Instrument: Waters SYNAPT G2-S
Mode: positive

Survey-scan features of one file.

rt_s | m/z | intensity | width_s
1084 | 373.178 | 2.2e2 | 7
1085 | 802.223 | 3.5e2 | 14
1085 | 346.306 | 2.3e2 | 10
1086 | 422.466 | 5.1e2 | 58
1086 | 226.178 | 4.9e2 | 7
1086 | 346.342 | 3.0e2 | 28
1087 | 260.956 | 5.1e2 | 11
1087 | 539.159 | 4.7e2 | 11
1087 | 181.168 | 4.5e2 | 21
1087 | 320.960 | 3.4e2 | 21
1087 | 332.304 | 3.0e2 | 11
1087 | 148.996 | 3.0e2 | 10
1087 | 367.408 | 2.4e2 | 11
1088 | 242.281 | 3.0e2 | 19
1088 | 418.241 | 2.7e2 | 15
1088 | 310.196 | 2.2e2 | 11
1089 | 342.013 | 3.4e2 | 37
1089 | 785.217 | 3.1e2 | 36
1089 | 230.139 | 2.5e2 | 6
1089 | 295.125 | 2.3e2 | 12
1090 | 557.087 | 4.7e2 | 37
1090 | 258.962 | 3.6e2 | 8
1090 | 429.234 | 3.6e2 | 21
1090 | 394.892 | 3.1e2 | 23
1090 | 659.471 | 2.2e2 | 13
1091 | 763.215 | 3.7e2 | 8
1091 | 265.112 | 2.9e2 | 25
1091 | 517.541 | 2.4e2 | 13
1091 | 104.991 | 2.3e2 | 9
1092 | 375.209 | 3.5e2 | 27
1092 | 394.435 | 3.4e2 | 36
1092 | 141.004 | 2.3e2 | 10
1093 | 345.005 | 5.4e2 | 14
1093 | 335.338 | 5.3e2 | 24
1093 | 297.044 | 2.5e2 | 8
1093 | 231.064 | 2.5e2 | 10
1093 | 401.261 | 2.3e2 | 15
1094 | 440.169 | 4.8e2 | 19
1094 | 542.557 | 4.7e2 | 9
1094 | 502.493 | 3.6e2 | 12
1094 | 727.219 | 2.9e2 | 22
1094 | 533.338 | 2.3e2 | 24
1095 | 531.526 | 2.7e2 | 20
1097 | 350.109 | 2.8e2 | 12
1097 | 115.956 | 2.7e2 | 37
1097 | 472.439 | 2.6e2 | 8
1097 | 639.270 | 2.5e2 | 14
1098 | 242.986 | 4.0e2 | 8
1098 | 726.214 | 3.6e2 | 9
1098 | 409.176 | 3.3e2 | 9
1098 | 356.063 | 2.5e2 | 7
1099 | 320.955 | 5.1e2 | 10
1099 | 440.172 | 3.8e2 | 10
1100 | 786.226 | 3.4e2 | 15
1100 | 312.151 | 3.2e2 | 39
1100 | 547.352 | 2.7e2 | 19
1100 | 196.941 | 2.2e2 | 32
1101 | 143.035 | 4.5e2 | 4
1101 | 552.626 | 3.4e2 | 20
1101 | 149.024 | 3.3e2 | 11
1101 | 253.224 | 2.6e2 | 16
1101 | 214.250 | 2.3e2 | 7
1101 | 331.057 | 2.3e2 | 15
1102 | 803.233 | 4.4e2 | 23
1102 | 300.019 | 3.4e2 | 25
1102 | 788.879 | 2.9e2 | 15
1102 | 403.103 | 2.5e2 | 21
1103 | 329.030 | 4.0e2 | 27
1103 | 405.010 | 2.6e2 | 9
1103 | 417.028 | 2.5e2 | 37
1103 | 489.312 | 2.2e2 | 44
1104 | 269.016 | 3.3e2 | 9
1104 | 360.956 | 3.3e2 | 25
1104 | 637.457 | 2.7e2 | 32
1104 | 445.287 | 2.3e2 | 32
1104 | 786.214 | 2.3e2 | 12
1106 | 530.525 | 5.1e2 | 9
1106 | 496.947 | 4.6e2 | 12
1106 | 710.120 | 2.2e2 | 47
1107 | 136.938 | 4.2e2 | 51
1107 | 321.128 | 3.4e2 | 24
1107 | 503.327 | 3.1e2 | 16
1107 | 577.362 | 2.8e2 | 42
1107 | 418.241 | 2.7e2 | 16
1107 | 239.999 | 2.7e2 | 13
1107 | 295.190 | 2.4e2 | 19
1107 | 411.137 | 2.2e2 | 13
1109 | 360.953 | 4.8e2 | 21
1109 | 403.408 | 3.0e2 | 13
1109 | 681.570 | 2.8e2 | 44
1110 | 144.030 | 4.7e2 | 10
1110 | 709.122 | 4.5e2 | 42
1110 | 255.975 | 3.6e2 | 11
1110 | 160.985 | 2.9e2 | 16
1111 | 376.927 | 5.8e2 | 35
1111 | 130.931 | 3.7e2 | 10
1111 | 230.137 | 2.5e2 | 17
1111 | 418.940 | 2.3e2 | 29
1112 | 725.224 | 4.9e2 | 19
1112 | 572.935 | 4.1e2 | 15
